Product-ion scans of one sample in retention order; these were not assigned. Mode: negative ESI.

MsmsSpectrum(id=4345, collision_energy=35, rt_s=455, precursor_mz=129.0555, mz=np.array([98.9388, 97.9309, 85.0293, 61.9880, 127.0786, 94.8755, 84.9849, 85.9037]), intensity=np.array([999, 111, 88, 86, 65, 64, 63, 56]))

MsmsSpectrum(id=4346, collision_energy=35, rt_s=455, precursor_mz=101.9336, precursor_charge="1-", mz=np.array([84.0863, 57.0113, 64.9258, 71.6587, 52.4356, 50.4881, 51.1461, 55.0874]), intensity=np.array([999, 941, 931, 878, 875, 829, 821, 816]))

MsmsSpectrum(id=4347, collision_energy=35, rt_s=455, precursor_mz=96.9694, mz=np.array([79.9570, 78.9587]), intensity=np.array([999, 370]))

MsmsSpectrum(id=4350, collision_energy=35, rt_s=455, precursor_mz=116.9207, mz=np.array([99.9255, 73.0292]), intensity=np.array([999, 38]))

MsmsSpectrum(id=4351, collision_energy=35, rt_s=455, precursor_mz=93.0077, mz=np.array([91.5562]), intensity=np.array([999]))

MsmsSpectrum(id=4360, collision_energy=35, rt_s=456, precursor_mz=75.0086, mz=np.array([75.0085, 73.9346, 75.1476]), intensity=np.array([999, 99, 89]))

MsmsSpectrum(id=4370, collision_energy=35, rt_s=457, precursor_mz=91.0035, mz=np.array([56.3051, 64.8370, 65.2684, 70.3813, 78.8870, 52.6292]), intensity=np.array([999, 964, 938, 914, 874, 801]))

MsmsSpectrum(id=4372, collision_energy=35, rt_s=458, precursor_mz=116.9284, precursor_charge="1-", mz=np.array([99.9255, 116.9282, 73.0293]), intensity=np.array([999, 844, 45]))

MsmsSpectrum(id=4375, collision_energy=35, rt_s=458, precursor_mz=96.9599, mz=np.array([96.9598, 79.9571, 78.9587]), intensity=np.array([999, 474, 196]))

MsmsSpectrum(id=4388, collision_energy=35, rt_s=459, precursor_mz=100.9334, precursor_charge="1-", mz=np.array([83.9305, 100.9332, 94.9060, 57.0343]), intensity=np.array([999, 975, 690, 607]))

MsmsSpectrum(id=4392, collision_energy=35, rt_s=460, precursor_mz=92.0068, mz=np.array([62.5479, 78.9390, 64.2847, 52.7525, 74.2924, 57.2759, 56.9573, 65.0872]), intensity=np.array([999, 975, 964, 950, 917, 909, 900, 899]))

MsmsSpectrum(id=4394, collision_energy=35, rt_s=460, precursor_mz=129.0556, mz=np.array([98.9388, 61.9879, 85.0292, 129.0555, 97.9312, 105.9014]), intensity=np.array([999, 91, 86, 71, 69, 57]))

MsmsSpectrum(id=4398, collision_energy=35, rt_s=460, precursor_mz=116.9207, mz=np.array([99.9255, 73.0292]), intensity=np.array([999, 47]))

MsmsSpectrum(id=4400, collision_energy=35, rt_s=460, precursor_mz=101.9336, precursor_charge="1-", mz=np.array([96.2883, 77.9906, 77.9881, 79.6120]), intensity=np.array([999, 957, 907, 886]))

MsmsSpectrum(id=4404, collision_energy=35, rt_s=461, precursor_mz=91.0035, mz=np.array([64.0551, 57.6318, 50.7180]), intensity=np.array([999, 913, 835]))

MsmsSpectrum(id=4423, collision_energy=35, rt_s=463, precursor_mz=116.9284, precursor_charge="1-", mz=np.array([99.9255, 116.9282, 73.0292]), intensity=np.array([999, 780, 64]))

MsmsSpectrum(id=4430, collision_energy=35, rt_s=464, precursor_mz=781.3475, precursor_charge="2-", mz=np.array([129.0666, 109.0166, 181.0980, 87.0561, 96.0088, 225.0877, 311.1721, 113.0717, 339.1663, 173.5347, 224.1405, 515.2615, 115.0512, 277.1669]), intensity=np.array([999, 618, 546, 437, 370, 329, 319, 220, 200, 163, 133, 133, 122, 94]))

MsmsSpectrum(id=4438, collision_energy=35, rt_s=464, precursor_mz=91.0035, mz=np.array([70.9089, 53.6420, 87.5830, 84.7074]), intensity=np.array([999, 911, 820, 795]))

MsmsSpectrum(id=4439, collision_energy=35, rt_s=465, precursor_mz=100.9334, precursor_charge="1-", mz=np.array([100.9334, 83.9306, 55.9198]), intensity=np.array([999, 418, 221]))

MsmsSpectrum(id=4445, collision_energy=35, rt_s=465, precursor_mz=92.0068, mz=np.array([71.4809, 68.6058, 52.8592, 59.8482, 71.6281, 85.3687]), intensity=np.array([999, 882, 865, 852, 824, 781]))

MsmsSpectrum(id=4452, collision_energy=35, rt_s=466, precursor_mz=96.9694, mz=np.array([79.9571, 78.9588]), intensity=np.array([999, 388]))

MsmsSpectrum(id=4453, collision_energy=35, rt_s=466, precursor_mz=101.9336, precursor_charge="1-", mz=np.array([53.3369, 82.7837, 57.0342, 77.9675, 74.8898]), intensity=np.array([999, 967, 921, 868, 805]))

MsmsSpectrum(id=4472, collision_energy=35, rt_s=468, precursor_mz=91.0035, mz=np.array([85.7380, 51.8831, 58.8122, 51.7887]), intensity=np.array([999, 790, 738, 738]))

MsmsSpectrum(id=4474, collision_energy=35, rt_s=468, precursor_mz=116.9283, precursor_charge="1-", mz=np.array([99.9255, 116.9282, 73.0292]), intensity=np.array([999, 747, 54]))

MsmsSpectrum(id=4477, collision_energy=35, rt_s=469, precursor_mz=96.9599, mz=np.array([96.9598, 79.9570, 78.9587]), intensity=np.array([999, 497, 206]))

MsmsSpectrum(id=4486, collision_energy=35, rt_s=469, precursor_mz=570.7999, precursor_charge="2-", mz=np.array([173.5401, 145.0980, 494.2600, 174.9562, 128.0348, 1022.8315, 869.3687, 186.0884, 308.7856, 68.8275, 989.1835, 384.6917, 874.6332, 116.4858]), intensity=np.array([999, 417, 365, 205, 191, 185, 171, 167, 158, 157, 153, 153, 152, 150]))

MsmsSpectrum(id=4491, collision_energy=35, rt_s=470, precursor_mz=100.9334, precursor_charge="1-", mz=np.array([100.9333, 83.9306, 92.1306, 76.8938, 63.0355]), intensity=np.array([999, 586, 312, 288, 258]))

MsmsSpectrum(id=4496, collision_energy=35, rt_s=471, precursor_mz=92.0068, mz=np.array([54.1293, 59.3518, 62.0068, 51.5025, 75.5883, 75.1874]), intensity=np.array([999, 994, 899, 883, 844, 839]))

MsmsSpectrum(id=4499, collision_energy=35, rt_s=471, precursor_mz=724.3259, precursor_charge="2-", mz=np.array([173.5392, 115.0509, 164.0712, 181.0982, 73.0404, 145.0615, 113.0717, 96.0087, 224.1401, 339.1672, 128.0350, 147.0452, 240.1354, 180.1031]), intensity=np.array([999, 883, 267, 247, 237, 237, 211, 197, 116, 104, 99, 96, 96, 92]))

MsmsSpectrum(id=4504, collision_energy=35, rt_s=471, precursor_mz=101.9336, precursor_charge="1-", mz=np.array([60.0867, 58.9891]), intensity=np.array([999, 802]))

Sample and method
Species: Homo sapiens
Acquired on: Thermo Fusion Tribrid Orbitrap
Study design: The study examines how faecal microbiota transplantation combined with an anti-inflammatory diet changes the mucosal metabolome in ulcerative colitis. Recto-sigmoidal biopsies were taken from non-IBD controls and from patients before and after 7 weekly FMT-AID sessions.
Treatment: none (non-IBD control)
Material: colon biopsy
Clinical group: non-IBD control
Sample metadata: sample source: Biopsy; factor: Control
Data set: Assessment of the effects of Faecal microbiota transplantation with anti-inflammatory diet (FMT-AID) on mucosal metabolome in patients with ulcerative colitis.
